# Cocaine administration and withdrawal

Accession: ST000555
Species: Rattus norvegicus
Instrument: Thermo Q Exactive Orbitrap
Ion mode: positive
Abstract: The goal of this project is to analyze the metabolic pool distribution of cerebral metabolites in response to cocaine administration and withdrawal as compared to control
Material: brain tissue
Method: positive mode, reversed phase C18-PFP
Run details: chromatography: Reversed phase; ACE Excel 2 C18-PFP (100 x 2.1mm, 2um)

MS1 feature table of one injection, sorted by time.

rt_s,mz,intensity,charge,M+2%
31,250.8,6.3e4,1,-
32,120.3,5.5e4,-,-
32,400.0,4.0e4,-,-
32,402.4,7.3e4,-,-
32,515.0,5.8e4,-,-
32,308.3,5.8e4,-,-
32,424.2,5.6e4,-,-
32,231.0,4.1e4,-,-
32,249.9,4.1e4,-,-
32,348.4,3.0e4,-,-
32,252.8,2.9e4,-,-
33,233.9,1.1e5,-,-
33,401.6,8.8e4,-,-
33,248.8,7.5e4,-,-
33,306.6,5.4e4,-,-
33,247.9,5.2e4,-,-
33,332.7,4.1e4,-,-
33,204.2,3.8e4,-,-
33,472.6,3.5e4,-,-
33,468.8,3.3e4,-,-
33,444.9,3.3e4,-,-
33,610.0,3.2e4,-,-
33,585.7,3.1e4,-,-
33,424.8,2.9e4,-,-
33,587.9,2.8e4,-,-
33,438.5,2.8e4,-,-
33,543.0,2.8e4,-,-
33,304.5,1.0e5,-,-
33,400.5,9.9e4,-,-
33,401.3,6.0e4,-,-
33,161.1,5.6e4,-,-
33,543.6,5.1e4,-,-
33,262.8,4.9e4,-,-
33,190.6,4.7e4,-,-
33,286.6,4.3e4,-,-
33,332.3,3.7e4,-,-
33,513.8,3.6e4,-,-
33,256.0,3.6e4,-,-
33,430.2,3.4e4,-,-
33,414.7,3.3e4,-,-
33,423.3,3.3e4,-,-
33,487.4,3.3e4,-,-
33,261.0,3.2e4,-,-
33,530.4,3.1e4,1,-
33,471.0,3.0e4,-,-
33,636.9,2.8e4,-,-
33,194.8,9.4e4,-,-
33,305.5,7.6e4,-,-
33,431.9,5.9e4,1,-
33,415.9,4.9e4,-,-
33,254.9,4.2e4,-,-
33,403.3,4.1e4,-,-
33,551.2,4.0e4,-,-
33,251.2,3.9e4,-,-
33,486.7,3.8e4,-,-
33,485.0,3.5e4,-,-
33,686.7,3.2e4,-,-
33,324.5,3.2e4,-,-
33,287.8,3.0e4,-,-
33,500.9,3.0e4,-,-
33,592.3,3.0e4,-,-
33,613.9,2.9e4,-,-
33,472.0,2.8e4,-,-
34,515.5,5.3e4,-,-
34,265.2,4.8e4,-,-
34,672.5,2.9e4,-,-
34,444.2,2.8e4,-,-
34,301.0,4.1e4,-,-
34,548.1,3.8e4,-,-
35,215.1,7.0e4,-,-
35,615.5,2.8e4,-,-
35,540.7,3.8e4,-,-
35,524.8,3.3e4,-,-
35,609.0,3.3e4,-,-
36,171.0,8.9e4,-,-
36,694.8,3.7e4,-,-
36,528.1,3.2e4,-,-
36,480.2,2.9e4,-,-
36,617.8,2.8e4,-,-
36,650.0,2.8e4,-,-
36,85.2,9.8e4,-,-
36,310.8,6.3e4,-,-
36,746.7,4.3e4,-,-
36,739.7,4.0e4,-,-
36,528.9,3.9e4,-,-
36,750.7,3.4e4,-,-
36,542.9,3.1e4,-,-
36,598.7,2.8e4,-,-
36,510.8,1.0e5,-,-
36,594.7,9.2e4,-,-
36,578.8,8.7e4,-,-
36,442.8,8.5e4,-,-
36,159.1,8.0e4,-,-
36,546.7,7.4e4,-,-
36,410.9,7.2e4,-,-
36,394.8,6.8e4,-,-
36,526.7,6.7e4,-,-
36,678.5,6.5e4,-,-
36,462.8,6.4e4,-,-
36,782.5,6.1e4,-,-
36,374.9,5.8e4,-,-
36,732.8,5.6e4,1,-
36,519.9,5.2e4,1,-
36,598.4,4.8e4,-,-
36,551.8,4.6e4,-,-
36,798.6,4.5e4,-,-
36,564.6,4.5e4,-,-
36,571.7,4.2e4,-,-
36,596.7,4.2e4,-,-
36,97.1,3.9e4,-,-
36,458.8,3.6e4,-,-
36,200.2,3.5e4,-,-
36,994.8,3.2e4,-,-
36,891.3,3.1e4,-,-
36,446.7,2.8e4,-,-
37,478.7,1.2e5,-,-
37,562.7,1.1e5,1,-
37,410.8,1.1e5,-,-
37,614.7,9.5e4,-,-
37,714.5,8.6e4,1,-
37,630.6,8.1e4,1,-
37,730.6,7.9e4,-,-
37,662.4,6.8e4,-,-
37,587.8,6.2e4,-,-
37,603.8,5.6e4,-,-
37,687.6,5.3e4,-,-
37,762.2,5.2e4,-,-
37,682.7,5.1e4,-,-
37,610.7,5.0e4,-,-
37,344.9,4.7e4,-,-
37,619.7,4.4e4,-,-
37,814.7,4.3e4,-,-
37,724.7,4.3e4,-,-
37,544.5,4.2e4,-,-
37,766.7,4.2e4,-,-
37,832.1,4.2e4,-,-
37,284.0,4.1e4,-,-
37,971.9,4.1e4,-,-
37,428.7,4.1e4,-,-
37,632.6,4.1e4,-,-
37,993.3,4.0e4,-,-
37,680.0,3.8e4,-,-
37,861.9,3.8e4,-,-
37,626.5,3.7e4,-,-
37,916.5,3.6e4,-,-
37,227.1,3.5e4,-,-
37,868.4,3.2e4,-,-
37,360.9,3.1e4,-,-
37,880.7,3.1e4,-,-
37,384.0,3.0e4,-,-
37,444.8,3.0e4,-,-
37,634.0,3.0e4,-,-
37,307.0,2.7e4,-,-
37,189.2,9.8e4,-,-
37,232.1,8.9e4,-,-
37,698.6,7.3e4,1,-
37,662.7,7.2e4,-,-
37,656.9,6.8e4,-,-
37,866.6,6.7e4,1,-
37,209.1,6.4e4,-,-
37,673.1,6.1e4,-,-
37,934.5,6.0e4,1,-
37,367.9,5.7e4,-,-
37,435.9,5.6e4,-,-
37,635.4,5.6e4,-,-
37,954.9,5.5e4,1,-
37,467.9,5.5e4,-,-
37,671.8,5.3e4,-,-
37,858.7,5.0e4,-,-
37,580.8,5.0e4,-,-
37,496.8,5.0e4,-,-
37,947.5,5.0e4,1,-
37,755.4,4.9e4,1,-
37,746.0,4.9e4,-,-
37,604.5,4.8e4,-,-
37,451.9,4.7e4,-,-
37,608.0,4.7e4,-,-
37,680.7,4.7e4,-,-
37,907.7,4.6e4,-,-
37,612.9,4.6e4,-,-
37,503.8,4.6e4,-,-
37,868.9,4.5e4,-,-
37,850.4,4.5e4,1,-
37,764.8,4.4e4,-,-
37,512.7,4.3e4,-,-
37,800.6,4.2e4,-,-
37,768.1,4.2e4,-,-
37,969.7,4.2e4,-,-
37,763.8,4.1e4,-,-
37,713.8,4.1e4,-,-
37,588.7,4.0e4,-,-
37,611.7,3.9e4,-,-
37,773.6,3.7e4,-,-
37,736.8,3.7e4,-,-
37,689.8,3.6e4,-,-
37,641.0,3.6e4,-,-
37,941.2,3.5e4,-,-
37,518.4,3.5e4,-,-
37,621.7,3.5e4,-,-
37,412.7,3.4e4,-,-
